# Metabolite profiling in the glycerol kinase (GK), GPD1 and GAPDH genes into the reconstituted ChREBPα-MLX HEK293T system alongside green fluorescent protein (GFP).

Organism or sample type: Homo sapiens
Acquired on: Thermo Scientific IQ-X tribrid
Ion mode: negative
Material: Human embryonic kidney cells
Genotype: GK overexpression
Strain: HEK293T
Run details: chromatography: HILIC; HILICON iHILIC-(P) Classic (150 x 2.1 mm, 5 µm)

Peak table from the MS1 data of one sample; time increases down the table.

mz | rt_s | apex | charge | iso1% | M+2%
273.098 | 369 | 4.2e4 | - | - | -
301.109 | 369 | 4.0e4 | - | - | -
217.071 | 369 | 3.6e4 | - | - | -
299.000 | 369 | 3.4e4 | - | - | -
276.996 | 369 | 3.4e4 | - | - | -
231.087 | 369 | 3.1e4 | - | - | -
185.082 | 369 | 3.0e4 | - | - | -
445.083 | 369 | 3.0e4 | - | - | -
308.187 | 369 | 2.6e4 | - | - | -
262.075 | 369 | 2.5e4 | - | - | -
162.041 | 369 | 2.3e4 | - | - | -
219.087 | 369 | 2.3e4 | - | - | -
316.151 | 369 | 2.2e4 | - | - | -
137.024 | 369 | 2.2e4 | - | - | -
103.023 | 369 | 2.2e4 | - | - | -
131.091 | 369 | 2.0e4 | - | - | -
229.071 | 369 | 2.0e4 | - | - | -
184.061 | 369 | 2.0e4 | - | - | -
122.025 | 369 | 2.0e4 | - | - | -
138.860 | 369 | 2.0e4 | - | - | -
212.093 | 369 | 1.9e4 | - | - | -
100.004 | 369 | 1.9e4 | - | - | -
243.088 | 369 | 1.4e4 | - | - | -
374.103 | 369 | 1.4e4 | - | - | -
129.056 | 371 | 1.5e5 | - | - | -
292.072 | 371 | 1.0e5 | - | - | -
130.051 | 371 | 9.7e4 | - | - | -
126.905 | 371 | 8.4e4 | - | - | -
98.025 | 371 | 6.7e4 | - | - | -
282.084 | 371 | 5.3e4 | - | - | -
318.061 | 371 | 4.5e4 | - | - | -
157.050 | 371 | 3.8e4 | - | - | -
247.082 | 371 | 3.0e4 | - | - | -
86.025 | 371 | 2.9e4 | - | - | -
263.113 | 371 | 2.5e4 | - | - | -
97.029 | 371 | 2.3e4 | - | - | -
173.045 | 371 | 2.2e4 | - | - | -
131.071 | 371 | 2.2e4 | - | - | -
96.009 | 371 | 1.8e4 | - | - | -
320.058 | 371 | 1.7e4 | - | - | -
116.035 | 372 | 1.7e5 | - | - | -
136.892 | 372 | 1.5e5 | - | - | -
288.778 | 372 | 1.4e5 | - | - | -
74.025 | 372 | 1.3e5 | - | - | -
277.073 | 372 | 1.1e5 | - | - | -
88.004 | 372 | 1.1e5 | - | - | -
76.970 | 372 | 1.1e5 | - | - | -
217.017 | 372 | 9.7e4 | - | - | -
188.075 | 372 | 9.4e4 | - | - | -
265.148 | 372 | 9.3e4 | - | - | -
217.020 | 372 | 7.8e4 | - | - | -
75.009 | 372 | 7.2e4 | - | - | -
276.109 | 372 | 6.9e4 | - | - | -
248.054 | 372 | 4.9e4 | - | - | -
73.029 | 372 | 4.9e4 | - | - | -
95.014 | 372 | 4.5e4 | - | - | -
114.902 | 372 | 3.9e4 | - | - | -
217.049 | 372 | 3.9e4 | - | - | -
144.085 | 372 | 3.6e4 | - | - | -
156.067 | 372 | 3.5e4 | - | - | -
170.997 | 372 | 3.3e4 | - | - | -
72.993 | 372 | 3.1e4 | - | - | -
153.030 | 372 | 2.9e4 | - | - | -
239.140 | 372 | 2.4e4 | - | - | -
80.965 | 372 | 2.4e4 | - | - | -
264.059 | 372 | 2.3e4 | - | - | -
261.098 | 372 | 2.2e4 | - | - | -
221.066 | 372 | 2.2e4 | - | - | -
137.892 | 372 | 2.0e4 | - | - | -
168.989 | 372 | 2.0e4 | - | - | -
259.082 | 372 | 2.0e4 | - | - | -
83.014 | 372 | 1.8e4 | - | - | -
308.098 | 372 | 1.7e4 | - | - | -
124.040 | 372 | 1.6e4 | - | - | -
257.103 | 372 | 1.6e4 | - | - | -
149.994 | 372 | 1.6e4 | - | - | -
175.061 | 372 | 1.5e4 | - | - | -
110.097 | 373 | 2.2e5 | 1 | 8 | -
209.066 | 373 | 2.1e5 | - | - | -
126.031 | 373 | 1.8e5 | - | - | -
245.114 | 373 | 1.8e5 | 1 | 19 | -
193.013 | 373 | 1.7e5 | - | - | -
114.031 | 373 | 1.4e5 | - | - | -
290.099 | 373 | 1.2e5 | - | - | -
85.029 | 373 | 1.1e5 | - | - | -
248.973 | 373 | 8.9e4 | - | - | -
337.095 | 373 | 8.6e4 | - | - | -
227.104 | 373 | 7.7e4 | - | - | -
139.984 | 373 | 7.0e4 | - | - | -
125.024 | 373 | 6.7e4 | - | - | -
115.040 | 373 | 6.0e4 | - | - | -
127.015 | 373 | 5.3e4 | - | - | -
100.040 | 373 | 5.1e4 | - | - | -
172.830 | 373 | 4.5e4 | - | - | -
290.775 | 373 | 4.4e4 | - | - | -
84.009 | 373 | 4.0e4 | - | - | -
191.020 | 373 | 4.0e4 | - | - | -
189.077 | 373 | 3.9e4 | - | - | -
107.035 | 373 | 3.8e4 | - | - | -
140.010 | 373 | 3.7e4 | - | - | -
412.128 | 373 | 3.7e4 | - | - | -
99.926 | 373 | 3.5e4 | - | - | -
217.046 | 373 | 3.3e4 | - | - | -
158.034 | 373 | 3.2e4 | - | - | -
269.088 | 373 | 3.0e4 | - | - | -
214.201 | 373 | 2.9e4 | - | - | -
433.194 | 373 | 2.7e4 | - | - | -
471.079 | 373 | 2.2e4 | - | - | -
170.082 | 373 | 1.5e4 | - | - | -
137.940 | 373 | 1.5e4 | - | - | -
116.899 | 373 | 1.5e4 | - | - | -
177.040 | 373 | 1.4e4 | - | - | -
174.828 | 373 | 1.4e4 | - | - | -
94.925 | 375 | 1.8e5 | - | - | -
319.006 | 375 | 1.2e5 | 1 | 12 | 33
205.052 | 375 | 1.2e5 | - | - | -
282.033 | 375 | 1.0e5 | - | - | -
85.004 | 375 | 8.3e4 | - | - | -
158.082 | 375 | 8.1e4 | - | - | -
195.010 | 375 | 7.9e4 | - | - | -
170.833 | 375 | 7.9e4 | - | - | -
273.109 | 375 | 7.6e4 | - | - | -
361.007 | 375 | 7.5e4 | - | - | -
72.943 | 375 | 7.5e4 | - | - | -
150.033 | 375 | 6.7e4 | - | - | -
302.066 | 375 | 5.5e4 | - | - | -
230.078 | 375 | 5.0e4 | - | - | -
168.836 | 375 | 4.6e4 | - | - | -
103.040 | 375 | 4.1e4 | - | - | -
215.869 | 375 | 3.9e4 | - | - | -
159.066 | 375 | 3.9e4 | - | - | -
202.083 | 375 | 3.5e4 | - | - | -
318.010 | 375 | 3.5e4 | - | - | -
241.029 | 375 | 3.5e4 | - | - | -
99.045 | 375 | 3.4e4 | - | - | -
204.056 | 375 | 3.4e4 | - | - | -
290.089 | 375 | 3.4e4 | - | - | -
422.178 | 375 | 3.4e4 | - | - | -
99.009 | 375 | 3.1e4 | - | - | -
187.042 | 375 | 2.8e4 | - | - | -
212.023 | 375 | 2.7e4 | - | - | -
360.011 | 375 | 2.5e4 | - | - | -
328.151 | 375 | 2.3e4 | - | - | -
572.256 | 375 | 2.2e4 | - | - | -
279.039 | 375 | 2.2e4 | - | - | -
139.015 | 375 | 2.0e4 | - | - | -
700.189 | 375 | 2.0e4 | - | - | -
186.077 | 375 | 1.9e4 | - | - | -
212.979 | 375 | 1.7e4 | - | - | -
202.108 | 375 | 1.3e4 | - | - | -
210.932 | 376 | 1.7e5 | - | - | -
259.130 | 376 | 1.1e5 | 1 | 11 | -
205.083 | 376 | 5.6e4 | - | - | -
204.087 | 376 | 5.4e4 | - | - | -
172.958 | 376 | 4.1e4 | - | - | -
197.093 | 376 | 4.1e4 | - | - | -
246.110 | 376 | 2.8e4 | - | - | -
150.023 | 376 | 2.6e4 | - | - | -
240.088 | 376 | 2.3e4 | - | - | -
130.889 | 376 | 2.1e4 | - | - | -
154.091 | 376 | 1.5e4 | - | - | -
78.959 | 378 | 7.3e4 | - | - | -
132.946 | 378 | 3.4e4 | - | - | -
288.909 | 378 | 3.2e4 | - | - | -
171.077 | 379 | 1.1e5 | - | - | -
252.942 | 379 | 1.7e4 | - | - | -
112.988 | 379 | 1.4e4 | - | - | -
75.009 | 381 | 1.8e5 | - | - | -
222.044 | 381 | 1.7e5 | 1 | 7 | 5
312.999 | 381 | 5.2e4 | - | - | -
84.045 | 381 | 4.2e4 | - | - | -
323.079 | 381 | 3.0e4 | - | - | -
362.103 | 381 | 1.5e4 | - | - | -
135.034 | 382 | 7.6e4 | - | - | -
228.099 | 382 | 6.0e4 | - | - | -
135.037 | 382 | 1.7e4 | - | - | -
302.136 | 382 | 1.3e4 | - | - | -
239.004 | 384 | 7.5e4 | - | - | -
279.053 | 384 | 4.6e4 | - | - | -
238.007 | 384 | 2.0e4 | - | - | -
307.115 | 384 | 1.8e4 | - | - | -
132.030 | 385 | 4.3e4 | - | - | -
287.052 | 387 | 1.8e5 | 1 | 11 | -
111.020 | 387 | 1.8e5 | 1 | 3 | -
784.149 | 387 | 1.4e5 | 1 | 31 | -
70.946 | 387 | 6.4e4 | - | - | -
87.973 | 387 | 4.0e4 | - | - | -
376.082 | 387 | 3.4e4 | - | - | -
198.954 | 387 | 2.5e4 | - | - | -
455.097 | 387 | 2.5e4 | - | - | -
242.115 | 387 | 1.3e4 | - | - | -
283.068 | 388 | 3.1e4 | - | - | -
162.041 | 388 | 2.2e4 | - | - | -
242.080 | 388 | 1.8e4 | - | - | -
141.049 | 388 | 1.4e4 | - | - | -
348.087 | 390 | 1.6e5 | 1 | 12 | -
342.119 | 390 | 1.6e5 | 1 | 16 | -
142.973 | 390 | 6.7e4 | - | - | -
140.976 | 390 | 6.2e4 | - | - | -
201.088 | 390 | 3.1e4 | - | - | -
123.949 | 390 | 2.6e4 | - | - | -
323.092 | 390 | 1.5e4 | - | - | -
161.057 | 392 | 1.7e5 | - | - | -
165.034 | 392 | 1.2e5 | - | - | -
175.072 | 392 | 9.4e4 | - | - | -
277.032 | 392 | 9.1e4 | - | - | -
181.029 | 392 | 7.6e4 | - | - | -
290.088 | 392 | 6.1e4 | - | - | -
233.042 | 392 | 5.1e4 | - | - | -
222.077 | 392 | 3.8e4 | - | - | -
202.072 | 392 | 2.9e4 | - | - | -
449.189 | 392 | 2.9e4 | - | - | -
199.055 | 392 | 1.7e4 | - | - | -
134.865 | 393 | 2.2e5 | - | - | -
285.045 | 393 | 2.0e5 | 1 | 7 | -
408.162 | 393 | 1.9e5 | 1 | 7 | -
253.999 | 393 | 1.8e5 | - | - | -
172.098 | 393 | 1.7e5 | - | - | -
207.068 | 393 | 1.7e5 | - | - | -
187.109 | 393 | 1.6e5 | - | - | -
92.928 | 393 | 1.6e5 | - | - | -
105.019 | 393 | 1.6e5 | - | - | -
360.087 | 393 | 1.6e5 | - | - | -
152.996 | 393 | 1.6e5 | - | - | -
131.035 | 393 | 1.6e5 | - | - | -
133.052 | 393 | 1.6e5 | - | - | -
162.982 | 393 | 1.5e5 | - | - | -
178.051 | 393 | 1.5e5 | - | - | -
164.012 | 393 | 1.4e5 | - | - | -
216.088 | 393 | 1.3e5 | - | - | -
118.992 | 393 | 1.3e5 | - | - | -
201.077 | 393 | 1.2e5 | - | - | -
131.046 | 393 | 1.2e5 | - | - | -
129.019 | 393 | 1.1e5 | - | - | -
282.109 | 393 | 1.1e5 | - | - | -
103.999 | 393 | 1.1e5 | - | - | -
112.999 | 393 | 1.1e5 | - | - | -
94.925 | 393 | 1.0e5 | - | - | -
218.040 | 393 | 1.0e5 | - | - | -
185.057 | 393 | 9.5e4 | - | - | -
144.067 | 393 | 9.4e4 | - | - | -
188.067 | 393 | 8.3e4 | - | - | -
78.959 | 393 | 7.9e4 | - | - | -
187.061 | 393 | 7.9e4 | - | - | -
163.040 | 393 | 7.7e4 | - | - | -
255.996 | 393 | 7.5e4 | - | - | -
233.078 | 393 | 7.4e4 | - | - | -
171.006 | 393 | 6.2e4 | - | - | -
170.833 | 393 | 6.0e4 | - | - | -
84.045 | 393 | 5.7e4 | - | - | -
123.056 | 393 | 5.7e4 | - | - | -
71.014 | 393 | 5.5e4 | - | - | -
171.041 | 393 | 5.5e4 | - | - | -
206.072 | 393 | 5.4e4 | - | - | -
83.014 | 393 | 5.3e4 | - | - | -
157.025 | 393 | 5.2e4 | - | - | -
96.082 | 393 | 5.2e4 | - | - | -
166.009 | 393 | 5.0e4 | - | - | -
156.030 | 393 | 4.9e4 | - | - | -
289.069 | 393 | 4.8e4 | - | - | -
232.065 | 393 | 4.8e4 | - | - | -
231.087 | 393 | 4.5e4 | - | - | -
248.060 | 393 | 4.4e4 | - | - | -
229.072 | 393 | 4.3e4 | - | - | -
284.049 | 393 | 4.3e4 | - | - | -
215.056 | 393 | 4.0e4 | - | - | -
170.082 | 393 | 4.0e4 | - | - | -
130.957 | 393 | 3.9e4 | - | - | -
362.103 | 393 | 3.5e4 | - | - | -
115.004 | 393 | 3.4e4 | - | - | -
261.098 | 393 | 3.4e4 | - | - | -
232.094 | 393 | 3.3e4 | - | - | -
188.093 | 393 | 3.3e4 | - | - | -
109.041 | 393 | 3.3e4 | - | - | -
238.025 | 393 | 3.2e4 | - | - | -
172.830 | 393 | 3.1e4 | - | - | -
168.836 | 393 | 3.0e4 | - | - | -
291.066 | 393 | 2.9e4 | - | - | -
129.032 | 393 | 2.8e4 | - | - | -
87.045 | 393 | 2.8e4 | - | - | -
104.035 | 393 | 2.7e4 | - | - | -
192.034 | 393 | 2.7e4 | - | - | -
113.989 | 393 | 2.7e4 | - | - | -
171.066 | 393 | 2.6e4 | - | - | -
145.025 | 393 | 2.5e4 | - | - | -
187.072 | 393 | 2.5e4 | - | - | -
112.015 | 393 | 2.5e4 | - | - | -
170.997 | 393 | 2.3e4 | - | - | -
99.045 | 393 | 2.3e4 | - | - | -
113.036 | 393 | 2.3e4 | - | - | -
213.088 | 393 | 2.2e4 | - | - | -
141.030 | 393 | 2.1e4 | - | - | -
103.023 | 393 | 2.1e4 | - | - | -
174.041 | 393 | 2.1e4 | - | - | -
250.039 | 393 | 2.1e4 | - | - | -
221.066 | 393 | 1.9e4 | - | - | -
96.045 | 393 | 1.9e4 | - | - | -
185.093 | 393 | 1.9e4 | - | - | -
185.082 | 393 | 1.9e4 | - | - | -
100.004 | 393 | 1.7e4 | - | - | -
214.049 | 393 | 1.6e4 | - | - | -
127.076 | 393 | 1.3e4 | - | - | -
139.984 | 394 | 2.1e5 | - | - | -
74.025 | 394 | 1.7e5 | - | - | -
88.004 | 394 | 1.7e5 | - | - | -
145.062 | 394 | 1.6e5 | - | - | -
259.059 | 394 | 1.6e5 | - | - | -
325.095 | 394 | 1.0e5 | - | - | -
91.029 | 394 | 1.0e5 | - | - | -
136.892 | 394 | 9.9e4 | - | - | -
261.055 | 394 | 9.7e4 | - | - | -
231.098 | 394 | 9.1e4 | - | - | -
126.905 | 394 | 8.8e4 | - | - | -
100.040 | 394 | 8.0e4 | - | - | -
145.050 | 394 | 8.0e4 | - | - | -
203.056 | 394 | 7.9e4 | - | - | -
203.092 | 394 | 7.5e4 | - | - | -
219.087 | 394 | 7.4e4 | - | - | -
247.082 | 394 | 6.9e4 | - | - | -
84.009 | 394 | 6.8e4 | - | - | -
73.029 | 394 | 6.2e4 | - | - | -
189.077 | 394 | 6.2e4 | - | - | -
253.046 | 394 | 6.1e4 | - | - | -
85.004 | 394 | 6.0e4 | - | - | -
233.067 | 394 | 6.0e4 | - | - | -
99.009 | 394 | 4.8e4 | - | - | -
231.044 | 394 | 4.8e4 | - | - | -
103.040 | 394 | 4.7e4 | - | - | -
191.067 | 394 | 4.6e4 | - | - | -
120.012 | 394 | 4.6e4 | - | - | -
318.977 | 394 | 4.5e4 | - | - | -
163.061 | 394 | 4.5e4 | - | - | -
138.020 | 394 | 3.8e4 | - | - | -
172.061 | 394 | 3.8e4 | - | - | -
72.993 | 394 | 3.8e4 | - | - | -
162.839 | 394 | 3.7e4 | - | - | -
324.098 | 394 | 3.6e4 | - | - | -
184.061 | 394 | 3.6e4 | - | - | -
135.895 | 394 | 3.5e4 | - | - | -
243.098 | 394 | 3.5e4 | - | - | -
304.062 | 394 | 3.3e4 | - | - | -
160.842 | 394 | 3.0e4 | - | - | -
399.131 | 394 | 2.9e4 | - | - | -
341.172 | 394 | 2.7e4 | - | - | -
267.072 | 394 | 2.6e4 | - | - | -
285.120 | 394 | 2.6e4 | - | - | -
103.004 | 394 | 2.4e4 | - | - | -
277.104 | 394 | 2.2e4 | - | - | -
209.067 | 394 | 2.2e4 | - | - | -
93.034 | 394 | 2.1e4 | - | - | -
199.061 | 394 | 2.1e4 | - | - | -
186.114 | 394 | 2.0e4 | - | - | -
100.971 | 394 | 1.9e4 | - | - | -
134.061 | 394 | 1.7e4 | - | - | -
141.980 | 394 | 1.7e4 | - | - | -
143.046 | 394 | 1.5e4 | - | - | -
229.065 | 396 | 7.0e4 | - | - | -
281.027 | 396 | 4.0e4 | - | - | -
222.098 | 396 | 3.6e4 | - | - | -
195.811 | 396 | 2.1e4 | - | - | -
271.103 | 397 | 4.6e4 | - | - | -
211.083 | 397 | 3.3e4 | - | - | -
219.028 | 397 | 3.2e4 | - | - | -
166.975 | 397 | 2.9e4 | - | - | -
177.040 | 399 | 1.9e5 | 1 | 8 | 5
164.038 | 399 | 4.1e4 | - | - | -
199.001 | 399 | 2.6e4 | - | - | -
95.061 | 399 | 1.8e4 | - | - | -
158.046 | 400 | 2.2e5 | 1 | 6 | -
130.051 | 400 | 2.1e5 | 1 | 4 | -
76.970 | 400 | 2.0e5 | - | - | -
211.001 | 400 | 1.7e5 | - | - | -
290.088 | 400 | 1.7e5 | 1 | 14 | -
250.093 | 400 | 1.3e5 | - | - | -
159.066 | 400 | 9.6e4 | - | - | -
164.071 | 400 | 8.2e4 | 1 | 9 | -
114.902 | 400 | 7.9e4 | - | - | -
236.077 | 400 | 4.0e4 | - | - | -
369.084 | 400 | 4.0e4 | - | - | -
111.009 | 400 | 3.8e4 | - | - | -
476.162 | 400 | 3.1e4 | - | - | -
116.900 | 400 | 3.1e4 | - | - | -
89.029 | 400 | 2.7e4 | - | - | -
82.030 | 400 | 2.5e4 | - | - | -
236.114 | 400 | 1.8e4 | - | - | -
98.061 | 400 | 1.8e4 | - | - | -
617.204 | 402 | 1.5e5 | - | - | -
216.051 | 402 | 1.1e5 | - | - | -
88.040 | 402 | 1.0e5 | - | - | -
134.895 | 402 | 7.0e4 | - | - | -
170.046 | 402 | 6.8e4 | - | - | -
143.071 | 402 | 5.7e4 | - | - | -
445.157 | 402 | 5.2e4 | - | - | -
80.965 | 402 | 4.3e4 | - | - | -
354.109 | 402 | 3.8e4 | - | - | -
470.168 | 402 | 2.7e4 | - | - | -
127.040 | 402 | 2.7e4 | - | - | -
144.103 | 402 | 2.4e4 | - | - | -
655.160 | 402 | 2.2e4 | - | - | -
346.054 | 402 | 1.8e4 | - | - | -
